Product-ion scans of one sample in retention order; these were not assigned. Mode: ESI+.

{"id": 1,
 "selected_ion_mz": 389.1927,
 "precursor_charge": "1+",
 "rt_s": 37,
 "productMz": [121.029,165.055,182.081],
 "RelativeIntensity": [73.93,22.27,100.00]}

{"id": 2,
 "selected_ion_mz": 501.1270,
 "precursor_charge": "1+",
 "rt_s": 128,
 "productMz": [98.976,158.997,201.007,219.018,221.048,237.029,263.059,323.080,341.091,455.123],
 "RelativeIntensity": [5.36,2.11,2.49,20.96,9.77,13.34,5.86,62.30,21.91,100.00]}

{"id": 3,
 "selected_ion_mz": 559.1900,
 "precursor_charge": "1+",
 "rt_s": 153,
 "productMz": [83.011,95.010,112.013,113.021,185.043,201.037,201.052,202.061,215.238,219.064,231.060,310.045,328.044,363.105,379.115,439.114,559.186],
 "RelativeIntensity": [1.98,4.04,1.89,9.11,14.59,30.76,4.78,3.25,2.02,7.86,1.83,2.65,3.00,3.12,11.69,3.74,100.00]}

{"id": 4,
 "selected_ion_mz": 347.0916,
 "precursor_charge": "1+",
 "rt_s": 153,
 "productMz": [260.059,278.070,280.086,296.081,306.065,324.076,329.079,342.086],
 "RelativeIntensity": [9.87,43.43,2.42,6.15,50.10,100.00,2.19,5.13]}

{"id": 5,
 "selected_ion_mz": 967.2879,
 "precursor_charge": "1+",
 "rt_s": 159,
 "productMz": [137.060,145.029,149.060,175.039,177.055,192.914,201.055,243.273,271.061,283.060,299.683,313.071,325.107,337.070,341.139,347.069,347.116,361.069,367.082,379.082,397.094,415.103,433.113,454.814,459.293,472.429,501.366,845.557],
 "RelativeIntensity": [3.60,27.39,3.29,3.48,100.00,2.13,3.95,2.51,2.91,28.22,2.93,32.50,5.21,18.52,2.78,2.62,2.75,2.87,9.73,9.44,5.43,5.31,12.76,2.59,2.68,2.20,2.60,2.66]}

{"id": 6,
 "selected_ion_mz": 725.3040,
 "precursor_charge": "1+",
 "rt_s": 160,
 "productMz": [152.071,166.086,172.040,173.149,182.082,194.082,204.066,212.092,250.925,283.108,293.960,301.119,319.127,325.117,333.144,337.141,357.144],
 "RelativeIntensity": [15.19,13.60,13.51,3.93,43.63,100.00,88.23,99.85,3.77,5.19,3.70,17.29,4.30,8.71,8.93,5.38,7.03]}

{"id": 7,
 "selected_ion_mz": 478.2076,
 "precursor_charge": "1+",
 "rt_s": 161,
 "productMz": [107.049,131.049,145.065,157.065,169.065,223.112,235.111,251.107,263.107,281.117],
 "RelativeIntensity": [100.00,16.32,52.59,13.40,6.51,2.94,5.03,56.15,23.16,19.80]}

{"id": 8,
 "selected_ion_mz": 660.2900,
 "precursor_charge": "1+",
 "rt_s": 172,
 "productMz": [85.029,95.049,95.086,163.038,177.054,202.797,203.070,215.070,243.139,255.066,258.124,271.133,281.116,299.128,317.139,317.806,323.815,590.014,597.803],
 "RelativeIntensity": [4.80,3.91,13.29,2.84,3.57,2.62,11.74,4.32,20.81,2.88,3.04,50.29,5.01,100.00,38.75,2.40,2.88,2.73,3.80]}

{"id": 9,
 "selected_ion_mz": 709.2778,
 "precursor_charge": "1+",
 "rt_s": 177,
 "productMz": [138.091,166.086,172.039,190.050,204.066,272.116,279.113,297.124,300.110,318.120,325.118,335.104,339.097,339.134,343.130,354.120,355.129,357.145,367.129,488.181,492.212,520.208,552.234],
 "RelativeIntensity": [3.70,7.06,14.36,2.20,100.00,2.14,3.58,2.11,8.42,9.44,17.82,4.95,2.93,20.64,4.07,3.41,12.56,11.38,29.83,7.50,5.94,57.32,15.72]}

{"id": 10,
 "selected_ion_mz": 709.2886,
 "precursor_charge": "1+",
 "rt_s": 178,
 "productMz": [138.091,166.086,172.039,204.066,279.113,285.125,300.111,311.138,323.139,325.118,327.135,335.102,339.097,339.134,354.120,355.129,357.145,367.129,474.167,488.182,492.213,520.208,538.221,552.235],
 "RelativeIntensity": [3.74,6.96,5.24,41.65,3.30,2.53,3.63,2.57,3.11,8.45,4.45,7.65,2.89,30.74,5.85,20.28,4.74,42.85,2.60,13.28,7.12,100.00,2.74,32.67]}

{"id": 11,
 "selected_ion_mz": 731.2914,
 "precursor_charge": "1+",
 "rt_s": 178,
 "productMz": [88.015,143.029,169.861,180.063,316.073,339.136,351.133,359.226,373.898,376.102,389.110,445.093,470.208,483.177,498.198,514.194,516.211,529.456,542.191,574.217,699.267,731.286],
 "RelativeIntensity": [3.37,4.54,4.27,6.57,4.96,4.41,15.94,4.95,4.74,4.35,9.23,4.33,5.57,8.94,15.87,19.58,84.91,6.02,100.00,53.47,39.09,22.05]}

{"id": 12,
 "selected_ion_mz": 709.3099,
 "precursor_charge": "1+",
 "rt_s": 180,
 "productMz": [138.092,166.087,204.066,279.113,303.135,325.119,335.103,339.098,339.133,354.123,355.130,367.129,474.166,488.182,492.213,520.209,552.234,627.244],
 "RelativeIntensity": [4.33,8.73,7.80,3.28,4.32,2.93,8.05,3.40,20.17,8.92,16.27,39.79,3.48,14.99,10.61,100.00,34.84,3.53]}

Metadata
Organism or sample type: Cucumis melo
Mass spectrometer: Q Exactive
Study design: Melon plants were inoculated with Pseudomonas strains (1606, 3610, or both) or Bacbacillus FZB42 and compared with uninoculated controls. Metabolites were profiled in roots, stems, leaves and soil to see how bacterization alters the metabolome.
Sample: treatment: Pseudomonas 1606; material: stem 5
Project: bacterized plants
